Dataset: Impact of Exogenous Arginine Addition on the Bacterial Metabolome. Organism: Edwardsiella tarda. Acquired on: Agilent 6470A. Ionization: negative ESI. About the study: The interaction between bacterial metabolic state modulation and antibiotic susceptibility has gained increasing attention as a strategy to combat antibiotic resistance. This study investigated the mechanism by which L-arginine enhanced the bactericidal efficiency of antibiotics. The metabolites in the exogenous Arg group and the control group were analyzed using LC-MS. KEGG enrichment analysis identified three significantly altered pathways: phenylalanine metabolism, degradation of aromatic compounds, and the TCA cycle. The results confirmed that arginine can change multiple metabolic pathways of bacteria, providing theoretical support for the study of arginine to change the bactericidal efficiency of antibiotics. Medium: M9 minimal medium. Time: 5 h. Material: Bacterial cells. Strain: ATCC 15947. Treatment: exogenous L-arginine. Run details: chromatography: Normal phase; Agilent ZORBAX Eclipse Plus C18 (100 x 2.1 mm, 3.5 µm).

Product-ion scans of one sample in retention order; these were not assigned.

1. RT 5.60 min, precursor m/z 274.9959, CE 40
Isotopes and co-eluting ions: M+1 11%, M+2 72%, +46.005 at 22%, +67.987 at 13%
"m/e","RelativeIntensity"
"78.999","380"
"92.994","598"
"94.993","189"
"103.919","191"
"104.994","296"
"116.996","215"
"120.989","594"
"128.996","691"
"130.991","434"
"140.995","775"
"142.992","542"
"147.005","290"
"161.002","201"
"162.999","235"
"166.993","245"
"170.987","1000"
"178.992","333"
"187.005","916"
"190.993","444"
"194.988","208"
"206.987","339"
"207.007","196"
"211.000","437"
"214.995","440"
"220.171","428"
"231.007","529"
"234.982","336"
"254.984","365"

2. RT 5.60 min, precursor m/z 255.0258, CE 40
"m/e","RelativeIntensity"
"92.994","67"
"104.994","88"
"128.995","41"
"142.991","119"
"151.017","68"
"166.992","54"
"170.987","192"
"184.051","69"
"190.994","88"
"194.987","66"
"212.046","1000"
"214.994","76"
"235.001","41"

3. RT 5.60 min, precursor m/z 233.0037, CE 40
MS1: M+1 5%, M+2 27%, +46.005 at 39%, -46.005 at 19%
"m/e","RelativeIntensity"
"92.994","36"
"94.992","27"
"99.008","30"
"104.994","26"
"116.994","217"
"121.028","256"
"125.001","27"
"128.994","55"
"129.014","55"
"137.001","25"
"144.989","102"
"145.065","19"
"149.001","42"
"164.996","176"
"165.018","263"
"166.991","103"
"169.008","43"
"169.025","20"
"172.984","141"
"173.000","33"
"184.984","27"
"185.003","36"
"192.991","192"
"193.009","31"
"204.989","93"
"212.997","433"
"213.018","28"
"233.004","1000"

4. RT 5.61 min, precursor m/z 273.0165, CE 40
"m/e","RelativeIntensity"
"87.008","167"
"91.054","234"
"92.049","133"
"92.994","1000"
"115.075","180"
"116.995","194"
"127.000","112"
"128.995","378"
"142.992","332"
"149.001","404"
"163.039","304"
"166.992","167"
"169.007","706"
"180.989","127"
"185.002","113"
"185.107","109"
"189.014","276"
"204.990","248"
"208.984","515"
"209.022","104"
"212.997","142"
"220.264","158"
"228.991","197"
"229.098","282"
"232.982","372"
"233.005","130"
"252.988","250"
"255.052","233"

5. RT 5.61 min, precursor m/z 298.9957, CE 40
"m/e","RelativeIntensity"
"91.054","168"
"111.004","119"
"116.994","200"
"128.995","138"
"130.086","228"
"131.010","156"
"135.044","266"
"147.005","142"
"151.016","359"
"154.994","179"
"163.039","227"
"166.992","161"
"175.000","293"
"182.987","117"
"194.986","249"
"195.007","283"
"197.001","162"
"199.180","110"
"214.993","221"
"215.013","137"
"217.921","190"
"217.949","125"
"228.991","156"
"231.027","121"
"235.022","157"
"256.059","177"
"271.084","182"
"298.992","1000"

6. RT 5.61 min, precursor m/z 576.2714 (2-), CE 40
"m/e","RelativeIntensity"
"88.039","156"
"95.023","28"
"96.007","24"
"98.023","17"
"113.034","23"
"115.086","17"
"127.050","66"
"128.034","25"
"159.076","31"
"165.102","23"
"166.061","20"
"167.045","18"
"170.055","16"
"181.061","16"
"184.071","23"
"200.139","16"
"220.051","42"
"222.124","17"
"223.082","49"
"241.094","96"
"253.165","23"
"311.171","43"
"382.207","14"
"495.292","30"
"557.904","18"
"561.260","41"
"567.261","16"
"576.271","1000"

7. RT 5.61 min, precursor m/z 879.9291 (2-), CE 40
"m/e","RelativeIntensity"
"130.061","71"
"144.077","184"
"151.087","137"
"164.070","58"
"185.071","61"
"203.082","299"
"231.125","137"
"257.198","52"
"348.167","250"
"378.178","188"
"519.293","53"
"587.294","103"
"599.284","114"
"616.310","335"
"617.313","68"
"660.336","74"
"672.325","49"
"681.329","83"
"681.833","58"
"848.909","48"
"849.415","47"
"861.911","58"
"862.418","52"
"870.923","848"
"871.424","697"
"871.925","200"
"879.928","1000"
"1345.652","64"

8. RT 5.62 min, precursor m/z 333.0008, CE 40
"m/e","RelativeIntensity"
"68.994","108"
"94.993","142"
"112.985","166"
"116.994","336"
"128.996","130"
"129.055","1000"
"132.989","218"
"140.995","272"
"154.992","165"
"161.000","324"
"168.990","116"
"178.992","115"
"181.008","208"
"182.986","234"
"188.996","414"
"197.004","130"
"197.042","599"
"204.991","106"
"209.003","536"
"220.943","349"
"229.009","343"
"230.987","173"
"244.983","114"
"248.980","134"
"249.016","248"
"250.995","202"
"314.992","117"
"318.880","117"

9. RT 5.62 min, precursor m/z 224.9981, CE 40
"m/e","RelativeIntensity"
"74.989","104"
"92.994","119"
"96.959","43"
"128.995","82"
"140.996","71"
"150.987","62"
"156.990","50"
"176.996","65"
"181.070","41"
"204.991","121"
"208.976","1000"
"209.977","42"

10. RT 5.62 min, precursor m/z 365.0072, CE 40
"m/e","RelativeIntensity"
"116.994","228"
"128.994","425"
"152.995","266"
"156.990","291"
"164.071","342"
"166.991","433"
"171.005","294"
"173.002","244"
"176.997","231"
"186.124","750"
"194.987","534"
"197.002","242"
"200.997","477"
"214.994","375"
"216.990","256"
"221.003","534"
"222.982","250"
"232.984","287"
"241.012","246"
"242.989","375"
"262.995","313"
"272.919","546"
"293.150","272"
"334.177","654"
"335.183","322"
"346.939","967"
"348.919","1000"
"365.005","778"

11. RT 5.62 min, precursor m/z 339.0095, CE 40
"m/e","RelativeIntensity"
"78.958","46"
"103.919","55"
"128.996","46"
"129.054","44"
"130.086","251"
"152.994","58"
"171.005","50"
"171.102","1000"
"183.149","127"
"186.999","52"
"194.988","44"
"214.993","62"
"218.868","58"
"235.001","45"
"323.160","72"
"339.010","106"

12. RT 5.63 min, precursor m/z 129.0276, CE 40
"m/e","RelativeIntensity"
"54.348","825"
"58.721","805"
"59.948","756"
"60.592","701"
"101.059","1000"
"123.414","817"

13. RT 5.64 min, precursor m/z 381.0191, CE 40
"m/e","RelativeIntensity"
"78.958","271"
"94.994","192"
"96.008","261"
"116.994","172"
"130.086","207"
"152.995","454"
"153.028","448"
"166.086","275"
"173.001","381"
"188.996","323"
"193.008","397"
"204.990","166"
"213.014","169"
"216.990","228"
"236.998","239"
"238.995","153"
"257.006","251"
"270.921","594"
"272.900","168"
"320.158","210"
"336.192","166"
"344.158","185"
"344.939","830"
"346.921","648"
"362.172","278"
"362.952","1000"
"363.158","238"
"381.017","505"

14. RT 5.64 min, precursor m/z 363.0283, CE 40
"m/e","RelativeIntensity"
"74.990","84"
"76.969","67"
"116.995","97"
"155.010","156"
"164.071","147"
"171.006","116"
"175.017","95"
"178.994","61"
"186.124","291"
"190.993","67"
"194.987","59"
"195.025","66"
"199.000","101"
"214.993","89"
"218.986","70"
"219.007","96"
"227.202","61"
"235.000","64"
"238.991","63"
"239.015","75"
"270.922","715"
"272.902","124"
"334.176","298"
"344.941","911"
"345.941","110"
"346.919","1000"
"347.922","81"
"363.030","161"

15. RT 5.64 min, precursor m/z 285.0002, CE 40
"m/e","RelativeIntensity"
"92.994","372"
"104.995","398"
"112.039","275"
"116.995","592"
"128.995","402"
"132.990","722"
"137.001","601"
"152.996","625"
"154.992","424"
"157.007","434"
"160.985","298"
"161.001","383"
"178.992","521"
"180.991","1000"
"181.008","262"
"182.986","332"
"183.913","291"
"198.066","363"
"200.997","636"
"216.990","975"
"220.262","431"
"220.983","347"
"221.003","454"
"241.072","850"
"242.080","468"
"244.983","900"
"264.990","824"
"268.943","277"

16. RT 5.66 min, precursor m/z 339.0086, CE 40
"m/e","RelativeIntensity"
"78.958","71"
"103.919","42"
"110.984","47"
"130.086","66"
"152.995","41"
"166.992","42"
"167.010","70"
"171.102","1000"
"194.987","45"
"214.993","45"
"323.160","91"
"339.012","53"

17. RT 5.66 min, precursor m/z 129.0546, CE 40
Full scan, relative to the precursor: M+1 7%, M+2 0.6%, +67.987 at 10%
"m/e","RelativeIntensity"
"85.028","69"
"98.938","63"
"113.925","164"
"129.054","1000"

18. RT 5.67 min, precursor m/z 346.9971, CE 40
"m/e","RelativeIntensity"
"111.005","218"
"116.995","418"
"128.995","554"
"135.004","221"
"142.992","221"
"147.006","215"
"154.993","213"
"156.990","301"
"159.005","239"
"163.000","226"
"166.991","361"
"178.992","534"
"179.010","214"
"182.987","254"
"183.005","296"
"194.987","616"
"198.999","454"
"202.993","210"
"203.012","322"
"204.991","251"
"214.993","338"
"220.925","593"
"222.981","610"
"240.990","299"
"242.988","583"
"262.993","372"
"278.983","230"
"346.993","1000"

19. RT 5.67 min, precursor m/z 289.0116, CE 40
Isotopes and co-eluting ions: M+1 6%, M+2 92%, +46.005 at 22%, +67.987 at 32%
"m/e","RelativeIntensity"
"90.999","190"
"92.994","226"
"111.005","303"
"116.927","465"
"116.995","457"
"128.996","334"
"130.991","158"
"135.005","256"
"137.001","168"
"144.990","252"
"154.991","333"
"164.996","559"
"180.990","162"
"182.986","232"
"185.002","477"
"186.998","169"
"200.997","242"
"204.989","155"
"205.009","344"
"208.976","164"
"221.042","344"
"225.008","819"
"228.989","250"
"240.990","164"
"248.998","226"
"268.982","165"
"269.007","199"
"289.015","1000"

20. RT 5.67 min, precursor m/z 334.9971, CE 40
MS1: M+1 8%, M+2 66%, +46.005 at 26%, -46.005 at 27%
"m/e","RelativeIntensity"
"91.054","298"
"92.995","283"
"102.999","220"
"116.994","953"
"123.005","265"
"140.996","224"
"152.996","207"
"163.039","401"
"164.071","531"
"166.992","877"
"171.005","263"
"182.987","862"
"183.004","224"
"186.124","645"
"186.998","1000"
"190.993","255"
"202.993","392"
"204.990","306"
"207.005","331"
"210.981","616"
"217.823","976"
"217.850","431"
"230.985","574"
"232.984","450"
"250.993","251"
"268.986","251"
"314.990","413"
"334.994","940"

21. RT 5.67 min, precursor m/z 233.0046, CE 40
"m/e","RelativeIntensity"
"68.995","37"
"92.994","41"
"116.994","396"
"121.028","677"
"121.064","32"
"128.995","76"
"129.015","56"
"144.990","119"
"145.008","33"
"145.064","141"
"149.002","75"
"152.997","39"
"164.927","33"
"164.996","202"
"165.018","747"
"165.055","95"
"166.992","223"
"169.008","71"
"172.985","120"
"185.002","65"
"187.001","82"
"189.016","37"
"189.055","31"
"192.991","240"
"193.008","50"
"204.990","194"
"212.997","490"
"233.005","1000"

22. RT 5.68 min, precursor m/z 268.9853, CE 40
"m/e","RelativeIntensity"
"92.994","64"
"94.992","28"
"99.003","30"
"108.989","78"
"116.928","61"
"116.994","316"
"132.990","53"
"137.001","62"
"144.990","159"
"152.995","28"
"154.991","133"
"161.001","33"
"164.996","352"
"180.989","41"
"182.987","123"
"185.003","204"
"188.996","34"
"200.879","32"
"200.995","54"
"201.015","31"
"204.988","31"
"205.007","72"
"220.983","81"
"225.014","31"
"228.989","73"
"248.975","130"
"248.998","37"
"268.983","1000"

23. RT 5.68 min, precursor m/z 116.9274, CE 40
"m/e","RelativeIntensity"
"99.925","182"
"100.925","20"
"116.928","1000"

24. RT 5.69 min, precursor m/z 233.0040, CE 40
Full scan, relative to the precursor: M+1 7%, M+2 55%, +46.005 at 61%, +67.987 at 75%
"m/e","RelativeIntensity"
"92.994","38"
"116.994","501"
"117.070","45"
"118.992","44"
"121.008","42"
"121.028","656"
"128.994","117"
"129.015","59"
"136.931","43"
"144.990","197"
"145.065","148"
"149.001","95"
"149.021","54"
"161.060","46"
"164.996","182"
"165.018","779"
"165.054","116"
"166.992","258"
"169.008","97"
"172.985","182"
"185.002","61"
"187.000","107"
"192.991","318"
"193.009","55"
"204.989","285"
"205.009","44"
"212.997","548"
"233.004","1000"

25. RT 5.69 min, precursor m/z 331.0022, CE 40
"m/e","RelativeIntensity"
"111.004","176"
"116.995","170"
"123.004","157"
"128.995","257"
"130.086","146"
"138.999","185"
"140.994","150"
"143.010","475"
"159.005","276"
"163.016","413"
"166.993","266"
"178.992","401"
"179.010","146"
"183.023","182"
"187.001","471"
"194.987","147"
"195.063","155"
"198.999","174"
"206.986","307"
"207.007","466"
"214.994","143"
"226.992","360"
"227.014","293"
"247.000","238"
"267.025","300"
"290.988","147"
"311.016","242"
"331.002","1000"

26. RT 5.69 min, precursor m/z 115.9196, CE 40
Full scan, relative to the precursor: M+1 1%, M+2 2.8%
"m/e","RelativeIntensity"
"99.925","502"
"115.920","1000"

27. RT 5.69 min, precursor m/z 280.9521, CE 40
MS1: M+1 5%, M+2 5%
"m/e","RelativeIntensity"
"79.956","173"
"82.960","13"
"87.007","16"
"98.954","51"
"116.994","26"
"128.995","26"
"130.991","72"
"132.989","16"
"149.001","16"
"152.996","18"
"156.989","28"
"157.009","13"
"164.996","13"
"166.992","14"
"168.989","18"
"173.002","14"
"176.996","34"
"177.016","14"
"180.989","13"
"194.987","20"
"197.002","34"
"200.997","13"
"204.989","15"
"232.982","25"
"240.988","26"
"260.978","23"
"261.001","17"
"280.952","1000"

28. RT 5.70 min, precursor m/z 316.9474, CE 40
"m/e","RelativeIntensity"
"92.995","112"
"112.984","1000"
"115.919","72"
"116.994","246"
"128.995","245"
"144.989","173"
"149.001","235"
"158.986","68"
"164.995","268"
"166.991","135"
"169.007","331"
"172.985","100"
"185.002","86"
"189.014","115"
"192.991","295"
"194.987","127"
"204.989","91"
"212.997","315"
"214.993","191"
"228.991","102"
"232.982","189"
"233.004","141"
"235.000","107"
"253.011","101"
"256.983","135"
"276.991","89"
"284.974","235"
"296.999","91"

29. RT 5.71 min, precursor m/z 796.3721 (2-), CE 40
"m/e","RelativeIntensity"
"127.050","148"
"128.034","208"
"130.086","481"
"151.087","87"
"184.072","55"
"218.493","90"
"238.083","106"
"241.066","54"
"242.118","81"
"243.171","100"
"255.108","65"
"312.167","71"
"371.241","57"
"373.212","102"
"440.226","102"
"470.229","616"
"471.233","115"
"482.275","69"
"488.240","138"
"610.333","148"
"778.358","124"
"778.864","87"
"787.367","903"
"787.867","607"
"788.369","191"
"796.370","1000"
"1086.492","247"
"1087.491","108"

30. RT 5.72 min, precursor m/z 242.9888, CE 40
"m/e","RelativeIntensity"
"68.995","88"
"92.994","106"
"116.995","212"
"118.965","195"
"128.995","552"
"130.992","81"
"146.960","840"
"146.986","106"
"152.996","145"
"154.992","104"
"156.990","83"
"166.992","174"
"172.087","122"
"174.955","1000"
"178.992","101"
"182.987","131"
"183.005","68"
"194.987","330"
"195.006","81"
"202.994","235"
"203.013","86"
"214.993","76"
"219.861","76"
"219.888","136"
"222.980","323"
"223.001","132"
"223.021","70"
"225.007","85"

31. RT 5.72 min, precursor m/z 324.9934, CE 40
"m/e","RelativeIntensity"
"92.994","450"
"104.995","485"
"112.984","467"
"128.995","544"
"146.986","444"
"149.002","405"
"152.995","466"
"154.991","727"
"170.986","635"
"176.996","683"
"181.009","462"
"188.997","474"
"190.992","447"
"192.990","556"
"196.984","404"
"197.003","538"
"200.996","466"
"212.996","383"
"216.990","704"
"220.982","1000"
"240.990","567"
"244.984","442"
"256.982","449"
"257.033","448"
"260.995","465"
"264.991","519"
"281.004","641"
"305.000","419"

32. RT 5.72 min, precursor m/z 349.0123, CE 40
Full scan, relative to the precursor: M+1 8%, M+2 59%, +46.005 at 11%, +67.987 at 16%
"m/e","RelativeIntensity"
"92.994","247"
"94.993","214"
"111.005","190"
"128.995","321"
"135.005","189"
"135.031","203"
"140.995","556"
"156.989","481"
"161.001","702"
"176.996","514"
"178.992","334"
"181.007","682"
"184.985","234"
"197.003","306"
"201.015","354"
"204.991","721"
"206.987","204"
"216.988","486"
"218.923","433"
"218.951","453"
"224.997","1000"
"244.983","326"
"245.006","542"
"247.000","201"
"265.010","374"
"268.984","233"
"285.018","324"
"329.007","318"

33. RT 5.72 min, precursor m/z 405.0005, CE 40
"m/e","RelativeIntensity"
"68.994","495"
"94.993","527"
"116.927","728"
"116.994","456"
"130.086","1000"
"151.083","386"
"156.991","351"
"165.014","362"
"166.992","607"
"177.014","367"
"185.003","364"
"188.996","498"
"193.007","461"
"204.989","660"
"212.996","498"
"216.990","865"
"218.987","473"
"222.953","533"
"222.974","717"
"232.982","578"
"240.989","736"
"253.176","384"
"254.986","762"
"282.981","967"
"336.995","383"
"385.008","348"
"386.992","465"

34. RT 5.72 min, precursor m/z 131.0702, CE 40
"m/e","RelativeIntensity"
"85.065","639"
"100.932","221"
"115.919","1000"
"116.919","96"
"131.070","830"

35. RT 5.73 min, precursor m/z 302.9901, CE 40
"m/e","RelativeIntensity"
"92.994","186"
"104.994","95"
"111.005","117"
"116.927","101"
"128.995","124"
"132.990","120"
"142.991","120"
"154.992","176"
"158.037","144"
"159.005","116"
"159.044","868"
"166.992","107"
"170.987","259"
"178.992","181"
"179.011","130"
"198.981","144"
"199.001","160"
"214.993","105"
"216.989","178"
"218.985","118"
"235.061","488"
"242.988","104"
"254.987","96"
"268.943","262"
"282.976","242"
"284.974","1000"
"285.975","103"
"302.990","399"

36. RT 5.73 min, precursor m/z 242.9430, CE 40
"m/e","RelativeIntensity"
"58.993","63"
"68.994","77"
"92.994","144"
"104.994","71"
"116.995","172"
"118.965","157"
"128.995","649"
"130.991","78"
"132.990","64"
"146.960","807"
"146.987","159"
"152.996","175"
"154.992","120"
"156.989","87"
"159.005","74"
"166.993","191"
"172.087","93"
"174.955","1000"
"178.992","92"
"182.987","124"
"183.006","63"
"194.987","327"
"202.994","199"
"203.012","84"
"214.993","85"
"222.982","330"
"223.001","108"
"223.020","69"

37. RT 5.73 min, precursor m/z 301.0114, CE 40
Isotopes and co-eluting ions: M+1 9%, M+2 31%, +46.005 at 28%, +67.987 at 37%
"m/e","RelativeIntensity"
"68.994","97"
"92.994","157"
"108.989","138"
"111.004","127"
"116.994","210"
"128.995","485"
"147.044","159"
"149.001","201"
"156.990","366"
"165.054","330"
"166.991","169"
"169.008","184"
"170.986","187"
"176.996","829"
"185.002","97"
"194.987","135"
"197.002","1000"
"204.989","136"
"212.997","142"
"216.989","173"
"217.009","396"
"232.982","240"
"233.043","151"
"237.016","127"
"240.991","127"
"260.974","234"
"280.986","315"
"282.995","202"

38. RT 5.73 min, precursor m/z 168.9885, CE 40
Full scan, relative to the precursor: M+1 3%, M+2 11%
"m/e","RelativeIntensity"
"68.994","17"
"92.994","28"
"99.004","8"
"104.994","7"
"119.010","15"
"120.989","15"
"125.096","13"
"128.995","162"
"140.996","15"
"148.985","21"
"149.001","63"
"149.041","10"
"168.989","1000"

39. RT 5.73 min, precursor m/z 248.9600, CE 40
"m/e","RelativeIntensity"
"68.995","58"
"112.984","1000"
"116.994","187"
"118.994","51"
"132.990","66"
"140.995","80"
"144.990","68"
"152.996","46"
"154.992","77"
"160.985","47"
"161.001","98"
"164.996","154"
"168.990","47"
"180.991","122"
"181.009","52"
"181.048","55"
"182.987","87"
"185.002","61"
"185.023","46"
"188.997","163"
"200.997","58"
"205.010","43"
"208.983","72"
"209.005","125"
"220.261","41"
"221.004","49"
"228.989","199"
"229.011","80"

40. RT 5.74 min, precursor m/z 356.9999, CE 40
"m/e","RelativeIntensity"
"78.958","85"
"92.994","63"
"116.994","73"
"128.996","89"
"129.102","116"
"130.086","1000"
"131.090","87"
"140.995","104"
"166.991","63"
"188.998","78"
"199.181","240"
"200.997","69"
"204.989","114"
"209.003","103"
"212.046","59"
"212.997","59"
"220.923","89"
"220.948","108"
"224.860","80"
"225.160","129"
"232.984","133"
"240.990","72"
"252.991","92"
"255.052","370"
"268.983","64"
"299.079","80"
"312.266","137"
"336.993","73"

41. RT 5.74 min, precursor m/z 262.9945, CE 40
"m/e","RelativeIntensity"
"92.928","114"
"100.925","95"
"111.004","108"
"116.994","169"
"127.075","71"
"128.995","346"
"138.999","83"
"152.996","72"
"154.993","92"
"155.011","69"
"156.990","198"
"159.006","170"
"166.992","329"
"178.992","233"
"179.012","152"
"182.988","74"
"194.987","635"
"195.007","101"
"195.063","1000"
"198.999","90"
"199.018","71"
"202.993","144"
"205.048","87"
"214.992","196"
"222.980","536"
"223.001","159"
"242.985","538"
"243.008","130"

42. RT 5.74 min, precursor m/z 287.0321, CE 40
"m/e","RelativeIntensity"
"92.994","115"
"108.989","53"
"116.994","932"
"128.995","85"
"132.990","69"
"140.995","80"
"143.010","64"
"152.996","53"
"154.991","421"
"163.017","154"
"174.998","81"
"178.992","186"
"182.987","1000"
"183.024","61"
"190.993","105"
"199.000","87"
"202.993","749"
"206.987","119"
"207.006","53"
"218.987","112"
"222.999","247"
"226.994","136"
"238.993","58"
"241.038","95"
"247.001","124"
"255.052","80"
"266.984","197"
"287.031","67"

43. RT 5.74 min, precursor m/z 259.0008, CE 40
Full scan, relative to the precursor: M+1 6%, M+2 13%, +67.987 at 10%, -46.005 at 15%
"m/e","RelativeIntensity"
"102.948","64"
"132.989","43"
"142.992","43"
"146.938","58"
"154.992","1000"
"170.987","47"
"171.005","50"
"174.998","816"
"178.992","48"
"190.992","123"
"192.989","191"
"195.004","223"
"198.981","56"
"199.000","77"
"218.987","137"
"219.008","50"
"220.003","53"
"238.993","168"
"259.003","287"

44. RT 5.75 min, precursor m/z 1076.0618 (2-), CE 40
"m/e","RelativeIntensity"
"170.093","33"
"180.077","62"
"193.134","20"
"222.124","30"
"228.171","23"
"240.135","25"
"339.203","45"
"427.267","19"
"452.288","68"
"513.286","19"
"538.298","109"
"539.299","28"
"594.287","38"
"619.285","20"
"636.311","98"
"637.308","20"
"651.383","151"
"652.385","35"
"1045.043","43"
"1045.539","33"
"1054.049","146"
"1054.549","87"
"1055.044","19"
"1061.539","25"
"1067.056","224"
"1067.556","180"
"1068.051","40"
"1076.062","1000"

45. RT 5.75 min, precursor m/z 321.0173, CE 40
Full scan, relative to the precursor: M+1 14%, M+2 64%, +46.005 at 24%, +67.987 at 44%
"m/e","RelativeIntensity"
"68.995","302"
"92.995","409"
"102.999","284"
"116.927","549"
"116.995","360"
"123.005","211"
"128.995","1000"
"140.995","228"
"143.012","215"
"146.987","225"
"149.002","338"
"156.990","346"
"164.996","243"
"166.992","225"
"169.008","266"
"176.996","645"
"192.990","222"
"194.988","255"
"197.002","566"
"204.991","244"
"212.997","330"
"216.989","446"
"217.010","392"
"232.984","251"
"237.018","219"
"277.096","456"
"280.985","290"
"301.012","288"

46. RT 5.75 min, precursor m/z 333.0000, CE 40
"m/e","RelativeIntensity"
"92.994","147"
"108.990","165"
"112.985","160"
"116.995","296"
"128.996","182"
"140.995","431"
"153.091","669"
"154.992","246"
"161.001","584"
"168.990","244"
"178.993","156"
"181.008","414"
"182.987","323"
"188.996","1000"
"197.082","277"
"204.989","162"
"206.987","183"
"209.003","895"
"216.990","250"
"220.762","162"
"220.789","216"
"224.997","145"
"229.009","692"
"244.985","254"
"249.018","370"
"252.992","180"
"265.069","438"
"312.988","350"

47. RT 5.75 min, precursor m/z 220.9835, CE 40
"m/e","RelativeIntensity"
"87.924","204"
"88.968","78"
"92.995","40"
"102.948","37"
"103.919","401"
"104.995","167"
"116.995","100"
"118.994","64"
"119.049","49"
"132.958","107"
"132.989","41"
"137.001","94"
"152.995","69"
"153.015","39"
"154.991","817"
"157.007","43"
"160.985","39"
"161.002","47"
"163.039","50"
"170.987","114"
"173.001","34"
"177.956","35"
"180.991","139"
"181.009","55"
"192.989","115"
"200.997","121"
"201.016","41"
"220.984","1000"

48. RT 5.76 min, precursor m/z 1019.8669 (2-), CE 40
"m/e","RelativeIntensity"
"146.060","84"
"149.034","83"
"164.071","158"
"166.061","109"
"167.045","78"
"194.092","150"
"203.082","100"
"224.067","113"
"237.099","192"
"255.109","382"
"505.172","266"
"517.171","213"
"518.203","138"
"535.183","174"
"547.183","108"
"565.193","270"
"992.851","226"
"993.349","242"
"993.850","81"
"1001.855","522"
"1002.355","586"
"1002.854","242"
"1003.354","112"
"1010.860","953"
"1011.359","972"
"1011.861","461"
"1012.353","111"
"1019.858","1000"

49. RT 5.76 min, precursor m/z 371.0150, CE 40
"m/e","RelativeIntensity"
"60.986","117"
"68.994","81"
"92.994","95"
"98.023","94"
"116.927","135"
"128.995","109"
"139.075","727"
"142.992","78"
"146.986","127"
"152.996","90"
"159.044","75"
"171.102","394"
"178.992","202"
"183.005","106"
"183.065","1000"
"190.992","88"
"198.999","106"
"203.013","105"
"206.988","178"
"214.993","107"
"218.986","103"
"226.994","186"
"230.989","74"
"247.001","147"
"286.993","75"
"339.119","147"
"351.006","74"
"371.012","368"

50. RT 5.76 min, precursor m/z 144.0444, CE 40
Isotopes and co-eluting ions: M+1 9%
"m/e","RelativeIntensity"
"115.920","8"
"116.049","8"
"144.045","1000"

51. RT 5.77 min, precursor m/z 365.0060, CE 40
"m/e","RelativeIntensity"
"68.995","206"
"92.995","207"
"116.995","315"
"128.995","325"
"132.990","188"
"152.996","226"
"161.001","188"
"166.992","251"
"173.001","455"
"180.991","203"
"190.993","248"
"193.008","209"
"194.987","344"
"200.997","700"
"204.989","211"
"213.015","194"
"214.993","204"
"216.990","267"
"221.003","698"
"221.277","503"
"222.981","222"
"228.990","250"
"232.985","326"
"241.008","405"
"242.987","192"
"260.979","240"
"261.018","276"
"365.003","1000"
